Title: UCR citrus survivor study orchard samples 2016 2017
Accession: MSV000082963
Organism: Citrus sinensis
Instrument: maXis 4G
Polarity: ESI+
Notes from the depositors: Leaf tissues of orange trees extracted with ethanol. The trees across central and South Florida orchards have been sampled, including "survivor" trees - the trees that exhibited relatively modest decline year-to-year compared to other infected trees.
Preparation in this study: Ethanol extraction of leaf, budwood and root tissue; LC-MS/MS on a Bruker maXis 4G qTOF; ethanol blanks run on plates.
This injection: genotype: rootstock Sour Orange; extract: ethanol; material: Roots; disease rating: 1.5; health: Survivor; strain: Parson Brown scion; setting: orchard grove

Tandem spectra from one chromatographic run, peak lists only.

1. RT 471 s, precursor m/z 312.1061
85.1023, 3723; 182.8445, 4362; 199.0745, 6171; 203.0297, 4148; 211.0735, 7870; 215.0335, 6171; 248.1049, 4043; 251.0736, 4787; 262.0534, 3935; 262.0815, 4362; 288.0778, 5746; 289.0723, 9999; 300.0996, 4362; 308.9074, 5107

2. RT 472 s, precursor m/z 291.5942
118.9265, 1226; 169.9824, 1037; 186.0469, 1195; 210.0657, 1037; 248.7938, 1037; 251.0645, 9999; 252.0759, 1352; 262.0725, 1100; 269.0762, 2107; 271.0837, 2296; 280.0800, 3584; 281.0760, 1981; 285.0230, 1100; 289.0903, 5253

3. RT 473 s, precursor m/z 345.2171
105.0684, 1675; 120.9657, 4450; 146.1049, 1675; 163.0713, 1578; 166.0489, 1675; 199.1470, 1627; 201.1633, 2009; 229.0945, 2009; 232.9498, 1627; 233.0688, 3589; 233.0908, 3874; 241.1552, 2632; 251.0768, 1722; 343.2262, 9999

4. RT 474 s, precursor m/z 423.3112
105.0702, 1048; 119.0870, 538; 131.0511, 603; 131.0904, 557; 145.1029, 649; 161.1332, 9999; 162.1363, 1400; 189.0562, 696; 201.1634, 2968; 202.1649, 519; 219.1714, 1642; 356.1745, 454; 421.1321, 473; 423.3100, 1771

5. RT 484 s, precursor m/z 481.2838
81.0695, 989; 127.0152, 890; 147.1141, 742; 148.9975, 2146; 163.1459, 1187; 177.0382, 771; 220.1099, 1424; 233.0452, 1424; 242.1155, 4677; 337.2755, 9999; 338.2745, 1741; 379.2158, 2651; 428.1485, 979; 445.2732, 771

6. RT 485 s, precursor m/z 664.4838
81.0308, 728; 125.0571, 1187; 163.1472, 756; 203.1794, 839; 243.1725, 2729; 345.2398, 9999; 346.2433, 1321

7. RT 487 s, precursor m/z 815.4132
265.0840, 1629; 493.1630, 9999; 494.1637, 3366

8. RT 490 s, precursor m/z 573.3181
81.0324, 3178; 121.0288, 872; 125.0587, 2866; 163.1461, 1215; 203.1797, 1075; 243.1731, 4345; 244.1725, 1651; 345.2366, 9999; 346.2386, 2180; 349.1400, 826; 405.1219, 1044; 415.3201, 795; 451.3328, 965; 571.2169, 685

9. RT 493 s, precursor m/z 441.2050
147.0827, 710; 161.1287, 693; 187.0383, 710; 189.0528, 1387; 193.0529, 1006; 194.7737, 643; 195.0507, 627; 203.0664, 1254; 229.0866, 1105; 265.0804, 3713; 266.0856, 1337; 309.1431, 1139; 316.8643, 643; 441.2045, 9999

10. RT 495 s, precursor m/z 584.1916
201.0438, 401; 230.0454, 304; 244.0608, 1514; 257.0811, 378; 272.0554, 2844; 273.0601, 723; 274.0706, 4450; 275.0732, 493; 313.1421, 998; 329.1702, 333; 339.1193, 327; 345.2438, 464; 358.1891, 493; 584.1945, 9999

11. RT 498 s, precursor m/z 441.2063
131.0499, 947; 155.0868, 1470; 158.0717, 1238; 173.0955, 8730; 174.0966, 1262; 189.0539, 4509; 190.0554, 980; 215.0701, 822; 267.1033, 1055; 269.1174, 9999; 270.1226, 1404; 347.1262, 1071; 385.1429, 797; 441.2060, 4792

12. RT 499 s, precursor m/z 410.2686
86.0233, 561; 121.0277, 1489; 164.0690, 911; 165.0742, 281; 180.0645, 6415; 181.0673, 411; 248.1299, 584; 342.2020, 459; 410.2682, 9999
